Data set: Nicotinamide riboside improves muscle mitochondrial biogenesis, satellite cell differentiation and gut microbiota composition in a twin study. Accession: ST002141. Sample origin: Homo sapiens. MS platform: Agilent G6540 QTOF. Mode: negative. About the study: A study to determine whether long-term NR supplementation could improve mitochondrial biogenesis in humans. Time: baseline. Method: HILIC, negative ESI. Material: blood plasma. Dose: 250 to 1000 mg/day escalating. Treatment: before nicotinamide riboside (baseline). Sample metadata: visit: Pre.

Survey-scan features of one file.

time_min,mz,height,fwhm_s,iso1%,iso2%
0.74,791.006,1.1e3,15,-,-
0.74,488.995,1.1e3,9,-,-
0.74,753.013,9.7e2,9,-,-
0.74,592.995,9.3e2,5,-,-
0.75,677.000,1.2e3,13,-,-
0.75,615.006,1.1e3,6,-,-
0.75,721.004,1.1e3,32,-,-
0.75,723.008,8.5e2,9,-,-
0.76,717.000,1.0e3,20,-,-
0.76,870.548,1.0e3,12,53,-
0.76,787.010,9.4e2,6,-,-
0.76,278.988,9.0e2,5,-,-
0.77,415.001,1.1e3,5,-,-
0.77,679.002,1.1e3,29,-,-
0.77,667.005,1.0e3,5,-,-
0.77,334.994,1.0e3,9,-,-
0.77,691.005,8.8e2,6,-,-
0.77,651.002,8.6e2,15,-,-
0.77,755.001,8.3e2,10,-,-
0.77,792.532,7.9e2,7,-,-
0.77,792.990,7.8e2,6,-,-
0.78,905.002,1.1e3,12,-,-
0.78,608.997,1.1e3,7,-,-
0.78,399.003,9.9e2,4,-,-
0.78,668.998,9.9e2,3,-,-
0.78,307.001,8.2e2,5,-,-
0.78,734.998,8.2e2,6,-,-
0.79,404.994,1.0e3,10,-,-
0.79,715.004,1.0e3,21,-,-
0.79,236.980,9.2e2,4,-,-
0.79,590.997,9.0e2,15,-,-
0.79,474.999,8.8e2,6,-,-
0.80,341.002,1.1e3,3,-,-
0.80,673.004,1.0e3,10,-,-
0.80,302.992,8.4e2,7,-,-
0.81,330.983,8.3e2,4,-,-
0.81,364.989,8.2e2,2,-,-
0.82,490.993,9.4e2,4,-,-
0.82,807.008,9.3e2,24,-,-
0.82,627.005,8.9e2,12,-,-
0.82,635.005,8.6e2,13,-,-
0.82,550.990,8.4e2,4,-,-
0.82,428.997,8.0e2,9,-,-
0.82,744.990,7.6e2,5,-,-
0.83,348.994,1.1e3,13,-,-
0.83,394.987,1.1e3,7,-,-
0.83,476.996,9.1e2,10,-,-
0.83,786.997,7.8e2,10,-,-
0.84,374.996,1.1e3,6,-,-
0.84,522.998,1.1e3,6,-,-
0.84,320.996,1.0e3,13,-,-
0.84,797.001,8.8e2,12,-,-
0.84,672.990,8.7e2,5,-,-
0.84,652.992,8.2e2,7,-,-
0.86,305.001,9.7e2,4,-,-
0.87,572.999,1.1e3,54,-,-
0.87,737.001,1.1e3,6,-,-
0.87,495.001,9.9e2,7,-,-
0.87,665.004,7.7e2,9,-,-
0.88,274.989,9.4e2,4,-,-
0.88,690.992,8.3e2,4,-,-
0.88,863.013,7.8e2,9,-,-
0.89,424.997,9.1e2,7,-,-
0.89,680.997,8.5e2,7,-,-
0.90,668.999,1.2e3,6,-,-
0.90,316.990,9.8e2,8,-,-
0.90,725.009,9.1e2,5,-,-
0.90,661.000,8.5e2,41,-,-
0.90,722.998,8.4e2,2,-,-
0.91,619.003,1.1e3,62,-,-
0.91,376.995,1.1e3,4,-,-
0.91,677.008,1.0e3,15,-,-
0.91,330.998,9.4e2,4,-,-
0.91,661.007,9.1e2,7,-,-
0.93,773.580,1.1e3,4,-,-
0.93,283.002,8.7e2,8,-,-
0.93,761.012,8.3e2,9,-,-
0.93,701.001,7.8e2,7,-,-
0.94,280.984,1.2e3,4,-,-
0.94,334.991,9.3e2,5,-,-
0.94,288.993,8.4e2,18,-,-
0.94,119.036,7.6e2,12,-,-
0.95,406.993,9.2e2,6,-,-
0.95,439.006,9.0e2,6,-,-
0.96,815.553,1.0e3,4,-,-
0.99,755.008,8.6e2,15,-,-
1.00,748.568,1.1e3,7,-,-
1.02,236.981,9.7e2,11,-,-
1.02,803.015,8.2e2,4,-,-
1.02,885.012,8.1e2,19,-,-
1.02,310.996,7.7e2,7,-,-
1.02,959.021,7.6e2,14,-,-
1.03,594.999,1.1e3,35,-,-
1.03,392.992,1.1e3,22,-,-
1.03,571.001,1.1e3,15,-,-
1.03,494.997,1.1e3,11,-,-
1.03,338.998,1.1e3,4,-,-
1.03,695.006,1.1e3,5,-,-
1.03,765.004,1.1e3,17,-,-
1.03,176.999,1.1e3,11,-,-
1.03,446.996,1.1e3,30,-,-
1.03,513.000,1.1e3,9,-,-
1.03,767.001,1.1e3,9,-,-
1.03,579.000,1.0e3,16,-,-
1.03,713.001,1.0e3,17,-,-
1.03,209.005,1.0e3,4,-,-
1.03,725.003,9.7e2,20,-,-
1.03,691.001,9.5e2,17,-,-
1.03,643.004,9.5e2,28,-,-
1.03,673.005,9.4e2,6,-,-
1.03,190.995,8.9e2,7,-,-
1.03,493.003,8.9e2,7,-,-
1.03,1033.995,8.7e2,17,-,-
1.03,833.011,8.7e2,7,-,-
1.03,845.011,8.3e2,16,-,-
1.03,733.010,8.3e2,5,-,-
1.03,829.005,7.7e2,26,-,-
1.04,745.003,1.2e3,4,-,-
1.04,168.990,1.2e3,8,-,-
1.04,252.989,1.1e3,3,-,-
1.04,609.001,1.1e3,20,-,-
1.04,523.000,1.1e3,9,-,-
1.04,449.001,1.1e3,21,-,-
1.04,412.999,1.1e3,23,-,-
1.04,360.993,1.1e3,20,-,-
1.04,256.988,1.1e3,9,-,-
1.04,406.997,1.1e3,10,-,-
1.04,762.998,1.1e3,11,-,-
1.04,681.003,1.1e3,21,-,-
1.04,612.996,1.1e3,6,-,-
1.04,304.993,1.1e3,10,-,-
1.04,639.002,1.1e3,27,-,-
1.04,625.003,1.1e3,20,-,-
1.04,709.004,1.1e3,12,-,-
1.04,669.006,1.1e3,20,-,-
1.04,658.997,1.1e3,7,-,-
1.04,496.996,1.1e3,11,-,-
1.04,597.002,1.1e3,13,-,-
1.04,293.175,1.1e3,2,-,-
1.04,723.010,1.1e3,7,-,-
1.04,693.003,1.0e3,45,-,-
1.04,703.005,1.0e3,24,-,-
1.04,650.997,1.0e3,4,-,-
1.04,672.996,1.0e3,6,-,-
1.04,735.000,1.0e3,14,-,-
1.04,649.000,1.0e3,50,-,-
1.04,444.989,1.0e3,8,-,-
1.04,346.995,1.0e3,30,-,-
1.04,717.002,1.0e3,12,-,-
1.04,272.993,1.0e3,8,-,-
1.04,707.003,1.0e3,23,-,-
1.04,685.003,1.0e3,45,46,95
1.04,626.998,1.0e3,3,-,-
1.04,208.985,9.9e2,12,-,-
1.04,430.991,9.9e2,11,-,-
1.04,683.003,9.8e2,53,-,-
1.04,787.005,9.7e2,12,-,-
1.04,831.006,9.5e2,13,-,-
1.04,134.865,9.4e2,6,-,-
1.04,982.999,9.3e2,9,-,-
1.04,280.989,9.3e2,12,-,-
1.04,809.006,8.8e2,33,-,-
1.04,820.999,8.5e2,32,-,-
1.04,799.006,8.5e2,15,-,-
1.04,1001.012,8.5e2,3,-,-
1.04,891.010,8.3e2,15,-,-
1.04,851.005,8.0e2,23,-,-
1.05,701.014,1.1e3,7,-,-
1.05,663.003,1.1e3,9,-,-
1.05,751.007,1.1e3,19,-,-
1.05,582.995,1.1e3,18,-,-
1.05,454.994,1.1e3,15,-,-
1.05,288.998,1.1e3,13,-,-
1.05,212.991,1.0e3,5,-,-
1.05,640.999,1.0e3,14,-,-
1.05,410.990,1.0e3,4,-,-
1.05,657.001,1.0e3,10,-,-
1.05,675.003,1.0e3,10,-,-
1.05,398.997,1.0e3,20,-,-
1.05,254.992,9.9e2,3,-,-
1.05,677.001,9.6e2,18,-,-
1.05,761.002,9.6e2,37,-,-
1.05,282.997,8.8e2,13,-,-
1.05,859.008,8.6e2,23,-,-
1.05,784.996,8.6e2,8,-,-
1.05,224.995,8.5e2,4,-,-
1.05,781.002,8.2e2,28,-,-
1.05,843.001,8.1e2,4,-,-
1.05,818.999,8.1e2,14,-,-
1.05,783.006,7.8e2,9,-,-
1.05,329.002,7.6e2,6,-,-
1.06,593.002,1.2e3,13,-,-
1.06,304.989,1.1e3,7,-,-
1.06,671.000,1.1e3,34,-,-
1.06,404.998,1.1e3,34,-,-
1.06,366.992,1.0e3,13,-,-
1.06,292.986,8.8e2,16,-,-
1.06,753.000,8.3e2,45,-,-
1.06,775.008,8.1e2,25,-,-
1.06,853.007,8.0e2,37,-,-
